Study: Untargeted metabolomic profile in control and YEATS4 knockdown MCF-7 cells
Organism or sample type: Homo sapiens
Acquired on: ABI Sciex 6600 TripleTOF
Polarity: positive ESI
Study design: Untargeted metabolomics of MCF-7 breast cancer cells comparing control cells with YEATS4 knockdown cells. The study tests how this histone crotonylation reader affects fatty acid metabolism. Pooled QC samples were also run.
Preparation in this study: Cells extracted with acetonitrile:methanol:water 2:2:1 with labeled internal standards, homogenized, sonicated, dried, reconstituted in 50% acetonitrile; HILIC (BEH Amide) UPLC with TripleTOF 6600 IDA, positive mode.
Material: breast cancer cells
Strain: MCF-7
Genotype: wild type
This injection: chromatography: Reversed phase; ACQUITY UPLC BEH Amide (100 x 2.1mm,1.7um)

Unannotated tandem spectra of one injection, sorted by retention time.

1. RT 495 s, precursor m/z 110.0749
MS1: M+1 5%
        MZ  rel. int.
=====================
   110.077        106
   108.084        106
    93.047        838
    83.061        838
    82.058        213
    81.045        425
    72.053         91
    69.051         91
    68.051         91
    67.044        106
    66.035       1000
    64.097         91
    57.900         91
    57.074         91
    56.953        106
    56.051        848
    54.035        106
    53.077        106
    49.896         91
    43.041        106
    42.036        106
    41.914        106

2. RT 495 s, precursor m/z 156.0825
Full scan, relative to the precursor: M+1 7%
        MZ  rel. int.
=====================
   111.059         14
   110.074       1000
    95.061         76
    93.047        422
    84.083         96
    83.063        641
    82.054        182
    81.048         92
    68.052         55
    66.035         23
    56.050        119
    41.040         17

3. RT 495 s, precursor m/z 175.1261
        MZ  rel. int.
=====================
   130.099         28
   116.074         27
    72.082         15
    71.051         22
    70.067       1000
    60.056        103

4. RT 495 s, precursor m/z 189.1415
        MZ  rel. int.
=====================
   155.090         13
   144.117        101
   130.099         33
   126.105         13
   116.075         43
   115.093         13
   112.081         13
   106.907         33
    98.064         13
    97.078         13
    86.101         20
    85.066         33
    84.082        321
    74.075         26
    72.081         26
    71.051         13
    70.067       1000
    67.055         13
    60.056         64
    57.046         13
    56.053         13
    43.031         13

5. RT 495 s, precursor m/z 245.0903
        MZ  rel. int.
=====================
   185.062        400
   142.036        800
   139.060        600
   120.024        200
   116.077        200
   114.040        200
   113.001        200
   111.026        200
   106.901        200
   104.010        200
   102.964        200
   101.012        200
    99.926        200
    98.976        400
    97.990        200
    93.998        200
    84.082       1000
    82.050        200
    80.993        200
    70.067        200
    67.028        200
    56.969        200

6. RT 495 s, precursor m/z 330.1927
        MZ  rel. int.
=====================
   312.082         40
   285.064         40
   281.924         20
   276.969         20
   266.198         20
   266.007         20
   253.038         20
   249.847         20
   243.918         20
   201.035         20
   198.101         20
   197.818         20
   190.803         20
   184.079       1000
   151.057         20
   143.894         20
   125.005         60
   108.930         20
    98.983         20
    86.101        100
    74.990         20
    60.084         20

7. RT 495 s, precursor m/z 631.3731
        MZ  rel. int.
=====================
   268.178        750
   252.104        250
   245.212        250
   243.141        250
   240.146        250
   217.094        500
   197.141        250
   189.122        750
   184.079        750
   177.090        250
   169.101        500
   167.087        250
   165.925        250
   147.996        250
   147.119        500
   129.074        250
   121.925        250
    86.100       1000
    84.048        500
    73.067        250
    71.051        250
    70.064       1000

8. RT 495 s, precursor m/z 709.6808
        MZ  rel. int.
=====================
   707.393        357
   707.250        416
   661.571         76
   661.372        302
   661.174        169
   657.976         76
   656.174        222
   655.973        389
   655.771        868
   655.577        317
   638.756        212
   635.542         76
   635.351        138
   619.349         76
   514.281         76
   217.090        104
   129.107        167
   106.053       1000
   102.053         96
    86.097         82
    84.045        112
    60.046        137

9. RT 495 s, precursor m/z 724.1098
        MZ  rel. int.
=====================
   709.835        500
   707.531        750
   707.393        750
   707.262        500
   707.105        500
   704.517        500
   661.567        750
   661.383       1000
   661.177        500
   656.171        750
   655.969       1000
   655.779        750
   655.577        500
   645.340        500
   638.770        500
   635.358        750
   616.614        500
   246.224        250
   243.179        250
   240.131        250
   158.956        250
   129.109        500

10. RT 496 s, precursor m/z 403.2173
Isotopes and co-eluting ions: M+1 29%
        MZ  rel. int.
=====================
   403.212        371
   385.202        124
   359.236        124
   357.239        124
   349.186        191
   332.145        534
   305.027        124
   296.120         99
   288.150        166
   262.153         74
   258.190       1000
   242.150         74
   238.889         74
   187.114        170
   166.037         99
   158.032         99
   156.153        124
   136.069         74
    85.077         74
    84.085         74
    72.083         99
    70.065         74

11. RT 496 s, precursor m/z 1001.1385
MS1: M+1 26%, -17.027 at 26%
        MZ  rel. int.
=====================
  1001.128       1000
   968.860         20
   963.103         20
   953.445         20
   903.028         20
   883.605         20
   880.542         20
   846.264         20
   833.492         20
   735.026         20
   731.407         20
   685.729         20
   603.787         20
   602.886         20
   475.413         20
   381.946         20
   256.182         20
   184.081         20
   147.117         20
   132.879         20
    84.083         20
    52.962         20

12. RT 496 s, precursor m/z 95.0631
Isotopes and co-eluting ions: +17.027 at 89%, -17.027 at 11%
        MZ  rel. int.
=====================
    89.890        857
    88.935        857
    81.943        857
    81.010        857
    77.956        857
    75.963        857
    73.104        857
    69.980        857
    68.928       1000
    67.023        857
    66.081        857
    64.885       1000
    64.055        857
    63.888        857
    55.019        857
    54.000        857
    51.046        857
    48.073        857
    46.069        857
    43.924        857
    42.021        857
    40.993        857

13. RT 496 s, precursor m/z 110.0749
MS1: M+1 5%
        MZ  rel. int.
=====================
   110.074        114
   104.005         57
    93.047        420
    83.063       1000
    82.051        171
    81.049        114
    69.040         57
    66.036        228
    65.027         57
    58.957         57
    58.033         57
    56.051        885
    55.042        114
    54.034        114
    49.914         49
    49.058         57
    47.967         49
    47.051         57
    45.069         49
    43.009         49
    41.954         49
    40.965         49

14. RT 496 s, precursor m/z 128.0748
        MZ  rel. int.
=====================
   120.973         35
   108.901         35
   105.049         35
   100.078         35
    95.088         35
    91.900         35
    87.967         35
    86.052         35
    82.069        648
    66.968         35
    55.948         30
    55.055       1000
    54.036        107
    53.037         35
    51.953         30
    50.901         30
    48.038         30
    46.995         35
    46.030         30
    43.019         30
    42.036         30
    40.933         30

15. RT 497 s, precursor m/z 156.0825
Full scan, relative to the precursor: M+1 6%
        MZ  rel. int.
=====================
   111.059         20
   110.074       1000
    95.063         88
    93.046        381
    84.083        139
    83.063        691
    82.054        207
    81.046         86
    68.051         44
    66.034         18
    56.050        120

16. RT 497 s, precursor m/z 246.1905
        MZ  rel. int.
=====================
   179.910         44
   143.098         44
   141.930         44
   136.065         44
   117.100         44
   113.001         44
   112.114         44
   110.076       1000
   100.088         44
    98.989         87
    95.064        175
    93.046        334
    88.993         44
    84.080         44
    83.063        697
    82.054        404
    81.048        175
    79.053         44
    74.028         44
    68.054         44
    66.031         87
    56.049        175

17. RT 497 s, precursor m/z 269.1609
        MZ  rel. int.
=====================
   228.182        500
   224.977        500
   218.787        500
   209.134       1000
   206.105        500
   201.137        500
   195.177        500
   181.179        500
   168.105        500
   158.827        500
   158.126        500
   137.024        500
   136.065        500
   124.037        500
   110.085        500
   107.090       1000
   106.940        500
   100.053        500
    83.964        500
    72.082        500
    70.067        500
    63.055        500

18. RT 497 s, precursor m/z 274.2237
        MZ  rel. int.
=====================
   257.195       1000
   247.960        333
   238.093        333
   220.912        333
   212.089        333
   206.129        333
   200.140       1000
   177.103        333
   170.007        333
   158.926        333
   144.117        333
   129.147        333
   128.081        333
   114.093        667
   112.114       1000
   111.025        333
   102.057        667
    99.024        333
    98.099        333
    95.079        333
    84.082        667
    58.064        333

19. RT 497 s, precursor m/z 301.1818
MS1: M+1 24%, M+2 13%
        MZ  rel. int.
=====================
   257.204        400
   218.932        400
   188.045        200
   186.106        200
   184.085        400
   180.980        400
   179.123        200
   163.113        200
   156.160        600
   155.066        200
   146.033        600
   144.073        200
   136.052        200
   126.034        200
   112.906        200
   104.106        200
    98.931        200
    97.868        200
    85.077       1000
    81.110        200
    72.082       1000
    41.985        200

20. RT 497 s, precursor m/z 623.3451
        MZ  rel. int.
=====================
   300.762        333
   298.698        333
   298.135        333
   277.985        333
   238.008        333
   226.134        333
   217.249        333
   207.007        333
   187.073        333
   183.156        333
   178.826        333
   151.043        333
   144.098        333
   142.977        333
   130.056        333
   129.103       1000
   128.073        333
   116.095        333
   106.053        333
    60.045        667
    48.009        333
    42.035        333

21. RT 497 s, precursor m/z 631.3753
        MZ  rel. int.
=====================
   571.278       1000
   277.100        500
   275.006       1000
   270.952        500
   268.190        500
   260.118        500
   256.072        500
   245.871        500
   240.138        500
   234.152        500
   231.040        500
   228.110        500
   199.163        500
   197.129       1000
   189.128        500
   182.859        500
   169.145       1000
   157.025        500
   147.119       1000
    84.082       1000
    70.063       1000
    48.999        500

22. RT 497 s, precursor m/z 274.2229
        MZ  rel. int.
=====================
   274.223        383
   257.197        445
   220.927        219
   201.169        164
   200.134       1000
   144.107        523
   140.111        164
   129.139        312
   114.097        164
   112.114        969
   102.059        578
    98.104        109
    95.085        109
    85.030        109
    84.082        828
    81.002        109
    74.062        109
    72.084        164
    70.065        164
    58.067        273
    57.034        109
    46.066        164

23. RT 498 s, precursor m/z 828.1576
        MZ  rel. int.
=====================
   826.451        155
   825.902        164
   825.595        266
   825.461        363
   825.292        716
   825.130       1000
   824.961        503
   810.942        366
   810.777        570
   810.617        626
   810.445        401
   774.169        316
   773.922        366
   325.123        281
   129.107        421
   106.051        187
    84.082        240

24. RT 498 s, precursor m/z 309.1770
        MZ  rel. int.
=====================
   225.131        228
   208.070        284
   170.067        210
   163.029        323
   162.024        308
   144.012        168
   143.038        168
   142.059        210
   131.057        210
   130.051        521
   128.072        326
   117.025        126
   116.024        168
    97.031        168
    86.993        168
    85.051        293
    84.083        844
    82.066        126
    81.038        126
    77.030        210
    76.022       1000
    58.997        168

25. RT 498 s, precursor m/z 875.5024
        MZ  rel. int.
=====================
   875.499       1000
   859.621         43
   846.715         43
   828.793         43
   673.956         43
   625.349         43
   411.247         43
   328.956         43
   313.328         21
   310.310         21
   309.190         21
   308.222         21
   305.349         21
   299.197         21
   298.201         21
   272.845         43
   231.290         21
   228.165         21
   228.046         21
   136.082         43
    70.065         43
    66.895         43

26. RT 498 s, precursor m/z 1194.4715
        MZ  rel. int.
=====================
  1194.471       1000
  1176.461        587
  1032.429        400
  1014.406        226
   875.840        135
   875.479        135
   870.363        181
   852.351        135
   811.310        135
   708.302        135
   690.274        181
   649.246        135
   546.229        352
   528.216        135
   487.185        181
   384.166        274
   366.155        181
   325.126        226
   222.105        390
   204.092        226
   168.072         90
   163.067         90

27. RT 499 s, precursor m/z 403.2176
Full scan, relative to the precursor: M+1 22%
        MZ  rel. int.
=====================
   403.221        178
   359.231        119
   357.228        119
   349.175        119
   332.143        297
   305.027        119
   288.157        237
   258.193       1000
   209.079        119
   181.840         59
   176.052         59
   172.069         59
   169.105         59
   162.950         59
   158.034         59
   156.155        119
   150.077         59
   139.155         59
   136.065         59
   131.105         59
   130.069         59
    98.071        119

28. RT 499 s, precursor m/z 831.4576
        MZ  rel. int.
=====================
   831.449       1000
   454.346         32
   438.461         32
   388.148         32
   386.165         32
   376.734         32
   367.140         32
   363.916         64
   317.701         32
   307.977         32
   302.106         32
   269.923         64
   218.058         32
   203.821         32
   202.089         32
   199.919         32
   197.098         32
   160.877         32
   155.089         32
    84.083         64
    72.082         64
    70.069         64

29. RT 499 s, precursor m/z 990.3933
        MZ  rel. int.
=====================
   832.138         87
   831.956        505
   831.793       1000
   831.615        678
   831.461        218
   831.121         87
   649.249        218
   504.203         87
   487.182        266
   325.119        316
   301.769         44
   287.840         44
   269.699         44
   266.714         44
   260.258         44
   256.862         44
   248.272         44
   229.091         44
   214.847         44
   213.175         44
   196.944         44
   163.068         87

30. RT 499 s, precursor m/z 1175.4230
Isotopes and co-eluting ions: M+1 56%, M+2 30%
        MZ  rel. int.
=====================
  1175.425       1000
  1171.785         13
  1159.521          9
  1150.790          9
   990.361          9
   978.368          9
   975.794          9
   935.414          9
   871.018          9
   831.960          9
   831.797          9
   831.631         13
   774.447          9
   572.498          9
   466.092          9
   388.818          9

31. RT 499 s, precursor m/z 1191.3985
        MZ  rel. int.
=====================
  1191.389       1000
  1175.656        158
  1175.430        701
  1071.344        158
  1040.469        158
   998.063        158
   737.330        158
   715.806        158
   444.820        158
   380.887        158
   361.114         79
   359.863         79
   359.282         79
   357.143         79
   357.032         79
   355.297         79
   349.278         79
   347.381         79
   345.929         79
   233.737         79
   228.216         79
   184.081        158

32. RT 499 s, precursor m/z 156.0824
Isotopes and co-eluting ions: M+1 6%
        MZ  rel. int.
=====================
   111.059         12
   110.074       1000
    95.063         89
    93.047        371
    83.063        629
    82.054        177
    81.046         84
    68.051         48
    66.035         23
    56.051        103
    54.035         10
    41.040         10

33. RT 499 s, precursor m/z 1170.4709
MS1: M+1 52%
        MZ  rel. int.
=====================
  1153.442        446
  1135.418        311
   991.383        230
   974.376         47
   973.372        701
   829.331        232
   811.298        869
   667.259        149
   650.249         47
   649.242       1000
   505.191         79
   487.191        993
   325.121        764
   163.066         63
   114.872         32
   110.073        378
    95.062         47
    93.047        230
    83.062        234
    82.058         47
    81.048        135
    68.052         47

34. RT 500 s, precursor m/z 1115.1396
        MZ  rel. int.
=====================
  1115.152        136
  1092.739         33
  1092.525         55
  1092.358         33
  1092.125         33
  1072.927         33
  1055.396         33
  1016.963         33
   556.485         33
   476.266         21
   463.296         21
   450.043         21
   425.899         21
   422.212         21
   409.937         21
   402.848         21
   366.155         33
   242.277         33
   214.133        148
   213.130       1000
   184.077         42
    70.065         42

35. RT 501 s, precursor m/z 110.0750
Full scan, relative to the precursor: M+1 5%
        MZ  rel. int.
=====================
   110.074         96
   106.975         24
    94.101         24
    93.047        375
    88.888         24
    83.065       1000
    82.054        287
    81.048        120
    80.017         24
    69.049         96
    68.881         24
    67.044         48
    66.038        144
    65.086         24
    64.017         24
    60.956         24
    59.077         24
    56.051        629
    54.038         72
    43.044         24
    42.036         24
    41.019         24

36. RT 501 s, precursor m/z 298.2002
        MZ  rel. int.
=====================
   262.931         80
   252.216         80
   244.931         80
   239.122        523
   209.114         80
   196.956         80
   194.104         80
   193.121        289
   178.105        160
   166.104        120
   165.101        120
   144.141         80
   136.934        466
   136.064        392
   118.920         40
   115.102         40
   113.103         40
   112.046         40
    84.084       1000
    75.030         80
    67.057         80
    60.082        120

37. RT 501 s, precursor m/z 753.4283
        MZ  rel. int.
=====================
   753.436       1000
   719.001        500
   457.906        500
   360.769        500
   275.080        250
   266.762        250
   264.906        250
   256.288        250
   252.754        250
   232.747        250
   230.835        250
   223.901        250
   222.031        250
   214.089        250
   213.085        250
   198.959        250
   197.129        250
   191.093        250
   189.165        250
   184.121        250
   182.878        250
   181.972        250

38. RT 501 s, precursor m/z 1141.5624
        MZ  rel. int.
=====================
  1124.340        400
  1123.812        400
  1033.879        400
  1021.705        400
   974.643        400
   868.883        400
   753.421       1000
   744.394        400
   649.893        400
   576.233        400
   534.744        200
   534.276        400
   533.000        200
   398.763        400
   300.138        400
   290.095        200
   285.864        200
   284.021        200
   283.855        200
   282.873        200
   257.074        400
   213.130        600

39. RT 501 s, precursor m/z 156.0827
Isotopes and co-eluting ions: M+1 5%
        MZ  rel. int.
=====================
   111.059         11
   110.074       1000
    95.063         76
    93.048        349
    83.063        661
    82.055        158
    81.045         67
    68.051         55
    66.035         24
    56.049         97

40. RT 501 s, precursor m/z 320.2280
        MZ  rel. int.
=====================
   310.884         89
   260.925         89
   218.941         89
   191.968        133
   137.065         89
   130.090         44
   112.119         44
   111.059         89
   110.928         44
   110.073       1000
   109.067         44
   104.106        178
   103.993         44
   103.011         44
    95.063        178
    93.048        752
    83.063        727
    82.054        178
    81.049        133
    68.050        133
    66.035         89
    56.050        178

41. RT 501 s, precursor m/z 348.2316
        MZ  rel. int.
=====================
   250.109         12
   136.065       1000
   129.106         20
   119.039         16
    98.987         53
    97.030         77
    84.078         12
    70.065         26

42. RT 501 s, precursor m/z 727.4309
        MZ  rel. int.
=====================
   484.768        148
   410.663        148
   400.876        148
   398.471        148
   398.107        148
   394.210        148
   377.853        148
   310.250        148
   273.751        148
   267.769        148
   267.178        148
   252.276        296
   215.232        148
   184.833        148
   182.109        148
   175.132        148
   169.106        148
   157.101        148
   141.106        296
   136.067       1000
    86.099        296
    70.069        296

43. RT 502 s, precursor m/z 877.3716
        MZ  rel. int.
=====================
   806.505       1000
   684.533       1000
   675.167       1000
   462.449        500
   461.775        500
   459.516        500
   452.389        500
   447.200        500
   440.438        500
   439.854        500
   435.426        500
   433.830        500
   366.144       1000
   290.119        500
   262.870        500
   261.005        500
   251.081        500
   250.745        500
   247.998        500
   211.141        500
   209.805        500
   204.090        500

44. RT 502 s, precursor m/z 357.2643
        MZ  rel. int.
=====================
   357.263        417
   261.930         49
   242.150         49
   229.168         97
   179.123         49
   153.114         24
   152.076         24
   149.952         24
   148.873         24
   142.093         49
   140.066         24
   138.124         24
   135.180         24
   129.107         24
   126.093         24
   124.081         49
   121.874         24
    84.083       1000
    72.084         73
    70.065         49
    60.082         49
    56.051         97

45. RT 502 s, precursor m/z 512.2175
        MZ  rel. int.
=====================
   512.218        667
   238.811        333
   229.021        333
   218.787        333
   212.044        333
   206.060       1000
   204.096        667
   203.043        333
   198.796        333
   186.085       1000
   184.077        667
   168.070        667
   164.050        333
   158.891        333
   157.124        333
   150.053        333
   147.119        333
   146.991        333
   143.180        333
   138.056       1000
   136.065        333
   130.954        333

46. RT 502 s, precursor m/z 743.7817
        MZ  rel. int.
=====================
   743.785         89
   705.316         89
   643.229         89
   622.063        253
   617.553         89
   605.829         89
   604.042       1000
   595.085         89
   508.025        326
   506.066         89
   490.021         89
   427.045         89
   370.833         89
   307.371         89
   288.152         89
   245.908         44
   243.846         44
   232.090        222
   215.936         89
   136.069        177
    72.079         89
    70.065        133

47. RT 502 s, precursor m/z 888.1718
        MZ  rel. int.
=====================
   855.118        667
   813.826        667
   752.168        667
   743.935        667
   743.766        667
   742.674        667
   709.746        667
   706.896        667
   628.216        667
   591.658        667
   512.240        667
   508.035        667
   485.508        333
   483.825        333
   390.710        667
   384.177        667
   373.976        667
   342.823        667
   204.094       1000
   184.081       1000
   152.883        667
    72.082        667

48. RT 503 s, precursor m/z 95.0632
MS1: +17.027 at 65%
        MZ  rel. int.
=====================
    81.049        500
    80.086        500
    78.036       1000
    76.973        500
    73.060        428
    72.001        428
    70.090        428
    69.041        428
    68.050        428
    67.897        428
    67.034        500
    65.055        428
    61.032        428
    59.067        428
    56.910        428
    54.038        428
    49.952        428
    48.060        428
    47.066        428
    45.940        428
    42.933        428
    41.040        500

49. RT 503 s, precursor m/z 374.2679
        MZ  rel. int.
=====================
   374.264       1000
   340.262       1000
   246.310       1000
   234.927       1000
   228.144        500
   223.922        500
   220.207        500
   197.078        500
   191.091        500
   184.072        500
   181.001        500
   169.068        500
   167.075        500
   158.121        500
   158.001        500
   142.930        500
   139.030        500
   136.934        500
   130.090        500
   123.122        500
   115.889        500
    46.064       1000

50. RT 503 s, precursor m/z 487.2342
        MZ  rel. int.
=====================
   469.232        188
   428.013        282
   352.993        188
   325.172        282
   307.166        282
   289.162        188
   271.141        188
   184.051         94
   179.080         94
   169.106         94
   163.120       1000
   147.119         94
   146.084        282
   145.099        282
   144.068        188
   142.088         94
   136.067         94
   130.992        188
   128.073        377
    97.031        188
    85.031        282
    82.071        188

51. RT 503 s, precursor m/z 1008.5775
        MZ  rel. int.
=====================
  1008.568       1000
   967.999        500
   929.440        500
   653.463        500
   482.200        250
   478.806        250
   325.129        500
   276.831        250
   269.203        250
   266.170        250
   264.250        250
   259.065        250
   237.120        250
   233.262        250
   213.833        250
   213.202        250
   211.116        250
   191.986        500
   191.101        250
   185.236        250
   184.073        500
   178.084        250

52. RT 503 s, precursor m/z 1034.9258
        MZ  rel. int.
=====================
  1008.563       1000
   567.646       1000
   543.204        500
   529.366        500
   499.059        500
   486.797        500
   482.151        500
   467.379        500
   432.119        500
   367.285        500
   363.824        500
   355.247        500
   336.243        500
   299.041        500
   297.694        500
   294.330        500
   290.861        500
   211.791        500
   194.892        500
   184.222        500
   184.045        500
   170.067       1000

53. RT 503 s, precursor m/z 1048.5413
        MZ  rel. int.
=====================
   805.672       1000
   525.583        500
   516.208        500
   492.482        500
   471.795        500
   469.536        500
   465.246        500
   367.140        500
   362.287        500
   352.943       1000
   332.816        500
   318.212        500
   280.814        500
   270.022        500
   267.180        500
   216.248        500
   214.818        500
   204.876        500
   204.066        500
   199.834        500
   190.177        500
   174.883        500

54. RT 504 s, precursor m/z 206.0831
        MZ  rel. int.
=====================
   150.067        177
   146.986        119
   131.134         60
   124.029         89
   120.029         60
   111.010         60
   110.054         30
   106.070         30
   105.953         60
   105.043         30
   104.111         30
   101.007         60
    87.045         60
    86.097       1000
    85.068         60
    84.083         89
    83.004         60
    71.076        366
    60.083         89
    58.065         60
    56.052         60
    55.056         60

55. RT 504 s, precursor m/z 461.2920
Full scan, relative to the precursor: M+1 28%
        MZ  rel. int.
=====================
   461.292       1000
   444.271       1000
   416.283        400
   395.721        400
   390.219        400
   363.095        400
   247.219        400
   189.184        200
   188.796        200
   184.077        400
   176.150        400
   175.130        200
   171.101        200
   159.204        200
   157.069        200
   155.001        200
   154.900        200
   153.185        200
   153.023        200
   151.845        200
   149.024        200
   147.112        400

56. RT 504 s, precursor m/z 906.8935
        MZ  rel. int.
=====================
   642.965       1000
   633.843       1000
   611.661       1000
   468.735       1000
   429.109       1000
   376.914       1000
   373.786        500
   369.140        500
   364.900        500
   360.756        500
   360.276        500
   356.784        500
   356.076        500
   355.090        500
   354.717        500
   352.083        500
   351.110        500
   341.899        500
   339.974        500
   336.910        500
   234.031       1000
   184.081       1000

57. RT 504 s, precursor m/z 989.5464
        MZ  rel. int.
=====================
   989.542       1000
   978.507        500
   932.132        500
   907.061        500
   851.747        500
   834.380        500
   655.440        500
   651.725        500
   519.572        250
   514.896        250
   514.784        250
   513.796        250
   505.595        250
   501.149        250
   493.112        250
   489.909        250
   413.224        500
   367.220        500
   357.284        500
   102.912        500
    90.907        500
    70.067        500

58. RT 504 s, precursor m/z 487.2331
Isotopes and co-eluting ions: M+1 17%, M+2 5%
        MZ  rel. int.
=====================
   451.209         87
   428.015        111
   367.183         97
   325.166        141
   307.159         92
   289.152        186
   247.087         52
   243.056         52
   241.132         87
   205.123        121
   169.106         52
   163.111       1000
   146.086         69
   145.099        257
   144.075         52
   128.076        342
   127.043         69
   100.079        119
    97.028         69
    91.045        104
    85.030        116
    82.065         69

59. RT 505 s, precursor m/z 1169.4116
        MZ  rel. int.
=====================
   962.217       1000
   959.612       1000
   822.105       1000
   719.246       1000
   697.537       1000
   587.924       1000
   561.601       1000
   550.127       1000
   445.528       1000
   444.805       1000
   438.988       1000
   395.936       1000
   390.410       1000
   355.034       1000
   320.928       1000
   313.176       1000
   285.745       1000
   208.234       1000
   199.903       1000
   146.033       1000
   102.880       1000
    66.055       1000

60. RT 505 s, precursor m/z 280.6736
        MZ  rel. int.
=====================
   262.191        509
   244.933        255
   224.945        255
   201.061        255
   181.066        255
   151.033        382
   150.038        509
   149.025        636
   136.067        255
   130.051        255
   129.107        255
   127.092        255
   126.109        255
   115.089        509
   112.081        255
   102.063        382
    84.082        746
    70.074        255
    69.035        255
    65.042        255
    60.046       1000
    57.071        509

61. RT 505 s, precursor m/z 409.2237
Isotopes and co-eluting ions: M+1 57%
        MZ  rel. int.
=====================
   409.223        500
   361.413        500
   347.224        500
   304.098        500
   289.186        750
   237.111        500
   226.112       1000
   215.096        750
   208.107        750
   202.059        500
   180.106        500
   146.171        500
   142.022        250
   137.853        250
   135.944        250
   135.085        500
   134.969        250
   129.149        500
   103.038        500
    84.085        750
    73.028        500
    46.066        500

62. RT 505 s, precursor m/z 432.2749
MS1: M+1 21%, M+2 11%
        MZ  rel. int.
=====================
   432.279       1000
   415.249        161
   396.247         81
   380.138         81
   379.226         81
   277.128         81
   259.708         81
   258.120        202
   240.151         81
   224.141         81
   175.132        265
   168.958         81
   154.935         40
   152.067         40
   147.988         40
   146.960         40
   137.029         40
   133.093         81
   129.106        202
    98.984         81
    89.067         81
    84.083        161

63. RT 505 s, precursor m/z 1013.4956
        MZ  rel. int.
=====================
  1010.711        211
  1010.291        316
  1010.090       1000
  1009.875        526
  1009.706        211
   994.163        316
   993.941        316
   993.737        421
   842.393        211
   834.791        211
   807.855        211
   485.486        211
   432.291        316
   302.898        105
   292.287        105
   283.888        105
   273.274        105
   233.155        211
   172.034        211
   147.115        211
   132.106        316
    86.096        316
